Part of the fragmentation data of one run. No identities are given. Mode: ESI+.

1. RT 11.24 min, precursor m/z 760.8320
strong [above 10% of base peak] | 608.869 540.894 494.564 430.911 420.872 404.909 362.924 354.891 352.895 336.927 265.965 227.953 226.951 158.963

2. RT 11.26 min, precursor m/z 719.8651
strong [above 10% of base peak] | 605.904 530.840 465.231 459.872 431.921 430.896 378.916 362.926 336.933 294.940 226.949 197.968 159.965 90.977

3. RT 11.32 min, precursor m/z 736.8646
strong [above 10% of base peak] | 702.894 634.921 568.929 567.914 566.916 498.929 469.956 430.940 394.715 393.143 362.942 226.962 158.969
weak [below 10%] | 422.892

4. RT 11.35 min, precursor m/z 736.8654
strong [above 10% of base peak] | 702.923 634.930 566.938 499.956 498.927 472.923 430.943 408.295 362.954 294.960 226.968 177.098 158.975 90.981

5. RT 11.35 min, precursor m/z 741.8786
strong [above 10% of base peak] | 718.897 634.905 542.705 498.929 401.974 336.954 333.990 322.998 268.993 265.980 249.176 226.968 158.975 129.996

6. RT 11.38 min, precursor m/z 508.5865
strong [above 10% of base peak] | 506.289 487.360 467.066 371.194 306.966 279.174 266.134 256.314 251.102 247.150 242.953 226.969 158.980 129.999

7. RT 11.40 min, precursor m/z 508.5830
strong [above 10% of base peak] | 506.378 449.307 389.391 381.844 372.305 372.205 340.929 339.816 263.200 240.002 226.984 158.978 133.061 102.098

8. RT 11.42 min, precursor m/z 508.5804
strong [above 10% of base peak] | 506.654 445.234 443.267 443.120 426.865 391.370 303.198 297.276 270.339 241.202 226.998 190.096 130.003 103.967

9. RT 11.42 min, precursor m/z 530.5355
strong [above 10% of base peak] | 366.957 363.992 327.265 325.076 301.249 295.159 294.964 243.971 238.084 226.984 189.071 162.042 158.984 130.010

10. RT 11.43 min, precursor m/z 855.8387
strong [above 10% of base peak] | 676.979 674.000 566.963 514.957 499.005 465.286 447.969 430.976 380.007 379.972 362.978 310.965 294.989 226.979

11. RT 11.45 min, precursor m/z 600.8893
strong [above 10% of base peak] | 498.965 430.983 362.985 294.980 226.987 158.989
weak [below 10%] | 598.543 598.456 502.953 448.215 432.987 431.989 302.262 227.991

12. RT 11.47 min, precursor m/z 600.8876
strong [above 10% of base peak] | 498.994 430.996 399.259 362.990 312.061 227.995 226.993 158.993
weak [below 10%] | 599.020 564.250 536.534 260.953 243.991 228.992

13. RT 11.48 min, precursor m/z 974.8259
strong [above 10% of base peak] | 838.946 702.960 636.979 635.973 634.989 634.976 634.958 566.970 498.970 431.992 430.977 362.981 226.986 158.982

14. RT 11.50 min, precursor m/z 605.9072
strong [above 10% of base peak] | 571.437 378.974 362.976 351.370 336.976 285.062 266.001 249.217 240.000 233.109 226.982 200.980 158.988 130.005

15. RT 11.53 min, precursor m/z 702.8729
strong [above 10% of base peak] | 430.910 362.926 226.950 158.963
weak [below 10%] | 636.382 634.875 566.894 498.905 431.911 294.938 227.955 226.998 183.967 90.985

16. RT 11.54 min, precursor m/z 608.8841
strong [above 10% of base peak] | 606.895 604.715 472.893 430.907 407.171 404.910 401.934 362.918 336.923 226.949 200.951 197.974 158.964 129.986

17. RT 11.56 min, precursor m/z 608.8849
strong [above 10% of base peak] | 430.908 405.941 404.913 401.935 362.919 336.926 333.949 284.297 265.963 253.106 249.106 226.949 200.951 129.984

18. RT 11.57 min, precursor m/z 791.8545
strong [above 10% of base peak] | 719.862 676.862 673.882 656.900 634.883 566.872 498.880 447.108 430.912 363.930 362.926 228.969 226.951 158.961

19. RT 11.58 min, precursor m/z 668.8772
strong [above 10% of base peak] | 634.900 634.867 634.453 566.885 564.768 556.847 498.894 430.912 362.927 309.988 242.917 227.953 226.950 158.962

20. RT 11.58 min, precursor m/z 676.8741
strong [above 10% of base peak] | 498.901 472.894 469.934 435.291 431.930 404.906 401.934 378.914 362.931 336.929 265.963 226.952 200.952 158.961

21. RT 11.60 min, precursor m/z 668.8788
strong [above 10% of base peak] | 635.025 566.888 498.902 430.917 369.199 363.925 362.925 308.155 294.937 228.964 226.950 158.966 134.995 90.974

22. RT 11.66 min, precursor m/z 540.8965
strong [above 10% of base peak] | 470.396 446.820 430.919 333.881 239.974 226.953 200.955 197.987 197.081 158.961 135.078 135.004 129.988 129.054

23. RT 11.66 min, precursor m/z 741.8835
strong [above 10% of base peak] | 498.880 472.154 336.929 299.083 295.949 266.967 265.961 229.974 227.951 226.949 200.951 158.962 129.991 91.882

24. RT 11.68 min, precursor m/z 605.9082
strong [above 10% of base peak] | 501.417 404.914 378.909 336.925 289.145 266.963 265.963 255.246 228.961 226.951 200.953 198.946 158.967 129.986

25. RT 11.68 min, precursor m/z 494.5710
strong [above 10% of base peak] | 494.567 239.968 226.946 218.907 158.967
weak [below 10%] | 385.252 377.224 353.100 295.149 228.958 227.963 216.917 200.961 175.070

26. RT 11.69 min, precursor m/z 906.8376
strong [above 10% of base peak] | 702.867 634.873 566.885 498.901 431.917 430.917 362.925 294.941 226.951
weak [below 10%] | 839.533 839.496 499.909 336.921 158.964

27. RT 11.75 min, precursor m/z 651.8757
strong [above 10% of base peak] | 498.902 430.940 422.872 378.924 366.917 348.189 332.911 310.934 226.953 203.179 200.964 175.959 158.964 123.035

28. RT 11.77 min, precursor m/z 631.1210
strong [above 10% of base peak] | 362.925 226.953 158.965
weak [below 10%] | 628.404 428.197 336.929 273.073 266.961 229.229 226.900 208.145 174.933 90.972 85.888

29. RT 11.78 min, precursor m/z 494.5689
strong [above 10% of base peak] | 494.564 486.160 416.243 357.165 345.934 319.180 305.134 288.969 263.118 257.068 242.286 226.953 224.929 130.974

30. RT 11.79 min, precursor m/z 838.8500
strong [above 10% of base peak] | 702.859 634.882 566.892 498.906 430.914 362.927 294.940 226.952
weak [below 10%] | 499.910 431.900 363.928 228.952 227.958 158.964

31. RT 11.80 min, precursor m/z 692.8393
strong [above 10% of base peak] | 472.926 472.897 430.917 420.894 404.927 362.963 352.895 339.106 330.106 242.934 226.950 216.922 200.952 158.962

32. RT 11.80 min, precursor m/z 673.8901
strong [above 10% of base peak] | 607.389 475.894 437.172 401.946 336.931 265.999 265.963 242.920 226.952 200.951 158.961 126.013 109.004 106.955

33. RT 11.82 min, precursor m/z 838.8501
strong [above 10% of base peak] | 566.886 499.896 498.906 430.914 362.926 294.939 226.951
weak [below 10%] | 796.813 702.866 634.888 432.916 431.912 227.956 158.964

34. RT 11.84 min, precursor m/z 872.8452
strong [above 10% of base peak] | 870.590 770.851 498.898 430.909 362.929 294.945 226.951 158.965
weak [below 10%] | 869.774 834.309 600.871 529.049 470.944 265.960

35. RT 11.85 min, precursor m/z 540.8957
strong [above 10% of base peak] | 539.303 422.945 362.929 357.091 289.155 270.985 226.954 201.958 200.953 198.974 193.164 140.135 135.004 106.947

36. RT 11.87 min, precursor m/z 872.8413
strong [above 10% of base peak] | 831.283 830.294 702.861 634.865 567.880 537.922 530.872 498.896 430.905 362.931 294.936 226.953 203.031 158.966

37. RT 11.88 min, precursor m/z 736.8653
strong [above 10% of base peak] | 634.883 567.886 566.892 498.903 430.914 362.927 294.936 227.960 226.951 158.964
weak [below 10%] | 702.873 498.936 480.372 354.883

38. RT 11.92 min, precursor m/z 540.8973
strong [above 10% of base peak] | 507.290 474.800 336.184 274.130 267.123 265.947 242.925 230.935 226.952 202.995 200.953 173.077 158.964 135.002

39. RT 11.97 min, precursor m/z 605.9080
strong [above 10% of base peak] | 603.375 603.213 602.529 336.929 333.940 265.964 243.940 230.068 226.951 200.951 158.964 135.002 132.991 129.990

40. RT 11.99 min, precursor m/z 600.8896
strong [above 10% of base peak] | 598.929 566.890 498.908 431.936 430.916 404.908 362.927 265.957 242.928 227.953 226.952 200.967 159.971 158.961

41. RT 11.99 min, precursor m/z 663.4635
strong [above 10% of base peak] | 608.395 607.384 552.338 551.326 502.916 496.271 495.271 439.238 378.900 335.225 226.951 216.921 160.972 158.964

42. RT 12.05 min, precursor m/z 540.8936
strong [above 10% of base peak] | 378.927 267.068 266.977 228.958 226.950 201.958 200.954 198.963 197.973 158.962 134.999 132.975 129.986 120.001

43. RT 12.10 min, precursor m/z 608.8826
strong [above 10% of base peak] | 583.878 404.918 378.910 362.938 336.932 270.981 268.937 265.960 243.944 242.924 226.952 200.953 158.969 106.951

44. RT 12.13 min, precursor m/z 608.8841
strong [above 10% of base peak] | 336.925 270.986 265.963 226.955 201.964 200.952 158.964 135.011
weak [below 10%] | 473.210 404.928 255.933 228.953 227.962 174.941

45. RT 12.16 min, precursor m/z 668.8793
strong [above 10% of base peak] | 665.501 634.889 567.897 566.884 498.906 430.915 363.933 362.930 226.952 158.961
weak [below 10%] | 573.841 364.937 228.952 160.972

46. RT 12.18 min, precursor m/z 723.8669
strong [above 10% of base peak] | 686.450 685.433 634.872 430.906 427.312 421.314 383.925 362.935 338.934 320.975 294.961 265.963 226.951 158.964

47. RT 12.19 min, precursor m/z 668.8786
strong [above 10% of base peak] | 634.888 598.398 567.290 566.886 498.906 430.915 398.983 362.930 295.953 294.938 270.979 226.952 206.975 158.962

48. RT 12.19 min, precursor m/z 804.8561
strong [above 10% of base peak] | 770.867 770.846 634.876 598.856 566.886 509.153 498.908 461.936 431.914 430.916 362.930 227.957 226.953 158.965

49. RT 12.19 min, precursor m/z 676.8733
strong [above 10% of base peak] | 608.857 540.901 472.897 430.921 404.918 401.934 362.931 336.917 304.974 265.961 226.950 200.952 174.933 129.987

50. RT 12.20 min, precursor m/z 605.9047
strong [above 10% of base peak] | 471.333 404.925 362.927 267.976 265.963 243.946 242.921 226.952 200.950 197.976 174.950 158.964 151.966 129.990

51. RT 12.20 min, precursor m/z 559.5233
strong [above 10% of base peak] | 559.518 226.952 216.921 200.956 158.963
weak [below 10%] | 557.435 525.854 514.425 357.148 347.087 293.169 230.935 218.922 217.925

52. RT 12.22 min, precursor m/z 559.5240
strong [above 10% of base peak] | 559.517 226.951 218.918
weak [below 10%] | 471.429 366.910 304.978 291.138 284.964 263.128 234.107 227.954 221.113 216.919 200.955

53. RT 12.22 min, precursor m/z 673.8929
strong [above 10% of base peak] | 438.930 430.913 406.897 378.895 362.919 346.238 336.931 311.933 265.962 242.946 226.951 200.949 158.964 129.990

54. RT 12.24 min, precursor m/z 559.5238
strong [above 10% of base peak] | 557.468 525.361 366.898 352.918 352.888 320.900 287.172 285.115 242.919 226.980 226.954 218.919 216.921 90.972

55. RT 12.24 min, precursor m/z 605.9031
strong [above 10% of base peak] | 603.406 401.922 366.167 362.910 353.284 268.952 265.962 235.138 226.951 200.953 158.963 135.002 130.995 123.864

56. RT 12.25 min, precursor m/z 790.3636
strong [above 10% of base peak] | 651.861 608.891 583.870 498.918 447.909 430.912 393.299 381.290 362.934 294.942 242.916 226.952 174.941 158.965

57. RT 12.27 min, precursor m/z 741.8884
strong [above 10% of base peak] | 584.887 472.892 451.909 430.909 404.923 402.950 401.941 362.930 336.925 265.968 228.971 226.952 200.955 158.964

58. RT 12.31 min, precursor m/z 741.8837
strong [above 10% of base peak] | 638.860 498.911 472.896 472.696 431.909 423.925 404.913 381.193 362.920 336.926 265.960 226.951 200.953 158.963

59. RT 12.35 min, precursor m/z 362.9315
strong [above 10% of base peak] | 338.070 226.953 158.964 90.976
weak [below 10%] | 361.286 361.244 240.060 232.052 231.983 230.064 209.051 164.984 159.969 159.028

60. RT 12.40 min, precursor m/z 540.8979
strong [above 10% of base peak] | 430.909 404.921 336.931 310.918 270.988 269.144 268.939 266.970 265.964 226.952 200.953 182.089 158.965 131.990

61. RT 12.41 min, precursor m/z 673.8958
strong [above 10% of base peak] | 566.892 443.918 430.924 401.930 362.930 336.929 333.938 329.160 305.190 265.965 226.952 200.954 158.961 129.990

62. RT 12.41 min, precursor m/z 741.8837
strong [above 10% of base peak] | 470.928 463.366 430.913 404.968 375.933 362.936 336.928 266.961 265.967 226.949 200.954 148.966 129.994 90.976

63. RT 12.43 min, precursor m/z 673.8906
strong [above 10% of base peak] | 430.908 406.917 404.919 401.939 363.017 362.925 336.928 268.942 265.962 242.920 226.950 200.952 158.962 129.992

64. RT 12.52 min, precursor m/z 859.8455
strong [above 10% of base peak] | 773.161 744.887 702.920 677.911 626.872 592.956 566.939 537.952 515.920 430.941 374.290 362.940 265.977 226.961

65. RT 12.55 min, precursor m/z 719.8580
strong [above 10% of base peak] | 539.453 489.926 430.940 381.098 378.924 362.950 336.959 326.935 310.938 265.967 243.981 242.946 226.969 158.977

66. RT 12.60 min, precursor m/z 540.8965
strong [above 10% of base peak] | 356.294 266.005 239.169 226.987 200.980 198.002 185.077 183.971 174.968 158.988 135.020 133.001 130.006 90.986

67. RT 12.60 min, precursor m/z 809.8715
strong [above 10% of base peak] | 634.943 608.954 537.989 469.989 431.974 430.973 404.961 402.988 401.981 362.979 336.980 266.002 226.984 150.147

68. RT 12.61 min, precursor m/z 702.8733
strong [above 10% of base peak] | 430.980 362.982 294.984 226.987 158.989
weak [below 10%] | 566.979 498.977 432.986 363.990 363.183 228.991 227.988 226.902 159.992

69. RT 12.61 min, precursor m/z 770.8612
strong [above 10% of base peak] | 430.981 362.983 294.985 226.986 158.987
weak [below 10%] | 705.020 702.988 702.975 566.984 498.980 431.983 364.980 363.989 227.982

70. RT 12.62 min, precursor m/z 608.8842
strong [above 10% of base peak] | 506.955 472.973 447.973 405.322 404.973 402.004 336.978 268.012 265.998 242.957 226.986 201.037 200.979 161.055

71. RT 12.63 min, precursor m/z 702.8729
strong [above 10% of base peak] | 362.985 294.988 226.987
weak [below 10%] | 699.726 571.969 566.973 498.970 431.997 430.977 296.993 227.991 160.995 158.988 90.988

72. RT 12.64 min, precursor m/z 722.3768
strong [above 10% of base peak] | 702.972 605.959 566.985 515.978 498.987 447.969 430.982 405.989 404.978 393.359 362.985 335.266 266.004 226.987

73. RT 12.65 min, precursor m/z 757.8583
strong [above 10% of base peak] | 608.983 566.990 556.959 540.995 488.957 470.012 430.981 420.971 401.994 382.344 362.982 328.154 226.985 158.984

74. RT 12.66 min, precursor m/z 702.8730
strong [above 10% of base peak] | 430.986 362.983 294.986 226.988 158.988
weak [below 10%] | 566.973 498.992 433.010 431.987 363.987 341.355 239.110 227.992 160.990

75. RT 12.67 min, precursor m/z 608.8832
strong [above 10% of base peak] | 549.352 471.023 404.979 401.996 362.979 336.980 283.023 271.021 249.176 242.958 238.126 226.987 200.986 158.992

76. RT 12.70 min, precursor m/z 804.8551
strong [above 10% of base peak] | 709.279 702.981 568.008 566.977 498.979 432.975 430.986 362.986 337.287 294.988 228.000 226.986 198.008 158.988

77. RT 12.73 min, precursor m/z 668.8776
strong [above 10% of base peak] | 666.824 643.952 634.982 566.986 498.986 431.999 430.991 362.987 294.985 229.006 226.989 226.933 182.996 158.990

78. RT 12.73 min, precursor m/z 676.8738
strong [above 10% of base peak] | 472.983 447.987 446.965 430.985 404.983 402.011 365.995 336.989 268.989 242.965 227.989 226.988 158.987 135.029

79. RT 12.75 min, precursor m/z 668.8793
strong [above 10% of base peak] | 634.991 566.988 431.990 430.989 362.989 294.991 227.991 226.990 158.990
weak [below 10%] | 567.960 498.989 432.999 431.984 242.964

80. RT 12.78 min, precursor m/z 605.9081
strong [above 10% of base peak] | 603.429 550.457 434.969 266.009 261.999 249.199 245.118 226.992 201.010 200.988 198.005 168.043 158.992 106.967

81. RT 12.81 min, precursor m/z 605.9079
strong [above 10% of base peak] | 372.658 336.988 333.264 320.272 267.024 266.010 226.990 216.957 201.984 200.987 158.995 133.014 130.016 107.985

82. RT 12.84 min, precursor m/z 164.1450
strong [above 10% of base peak] | 149.150 149.123 148.138 136.134 135.129 134.120 133.104 121.112 120.099 118.087 108.101 107.092
weak [below 10%] | 146.120

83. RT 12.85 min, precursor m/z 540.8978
strong [above 10% of base peak] | 271.016 269.182 267.014 266.012 245.185 228.000 226.990 222.008 200.985 198.004 184.958 158.993 135.026 130.012

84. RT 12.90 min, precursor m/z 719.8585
strong [above 10% of base peak] | 519.357 464.939 430.984 404.975 402.005 379.993 363.996 362.991 353.971 243.987 242.974 227.997 226.990 158.991

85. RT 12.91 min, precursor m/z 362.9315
strong [above 10% of base peak] | 242.084 226.991 214.090 160.027 159.996 158.993 158.901 90.992
weak [below 10%] | 232.090 231.112 230.103 228.078 161.137 139.073

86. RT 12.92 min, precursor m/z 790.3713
strong [above 10% of base peak] | 770.973 718.968 704.004 634.990 584.985 583.981 583.974 500.993 498.995 447.983 430.993 266.016 226.996 158.994

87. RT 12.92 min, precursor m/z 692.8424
strong [above 10% of base peak] | 691.091 502.969 472.978 430.997 404.981 362.994 354.952 352.963 294.996 226.992 218.953 216.966 158.991 151.096

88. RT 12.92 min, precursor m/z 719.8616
strong [above 10% of base peak] | 472.999 470.008 432.989 431.002 401.996 378.977 362.994 310.997 310.973 266.005 243.991 227.999 226.991 158.991

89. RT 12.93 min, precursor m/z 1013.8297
strong [above 10% of base peak] | 742.024 702.979 702.971 676.988 608.985 567.982 472.980 470.004 430.988 362.994 265.995 226.990 158.993 133.005

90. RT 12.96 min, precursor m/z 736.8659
strong [above 10% of base peak] | 702.987 634.996 566.989 499.988 498.991 430.988 363.996 362.990 361.224 294.984 244.972 226.991 158.992
weak [below 10%] | 323.307

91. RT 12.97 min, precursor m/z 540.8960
strong [above 10% of base peak] | 364.967 271.020 266.013 243.987 242.966 227.027 226.992 202.036 200.988 198.005 137.083 135.025 131.008 90.996

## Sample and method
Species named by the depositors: Scleractinia
Mass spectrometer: maXis
Preparation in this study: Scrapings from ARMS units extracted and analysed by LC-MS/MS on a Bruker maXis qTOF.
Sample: material: ARMS unit scrapings; method: maXis qTOF LC-MS; setting: coral reef with pH gradient, Papua New Guinea
Study: Papua New Guinea pH gradient ARMS
Repository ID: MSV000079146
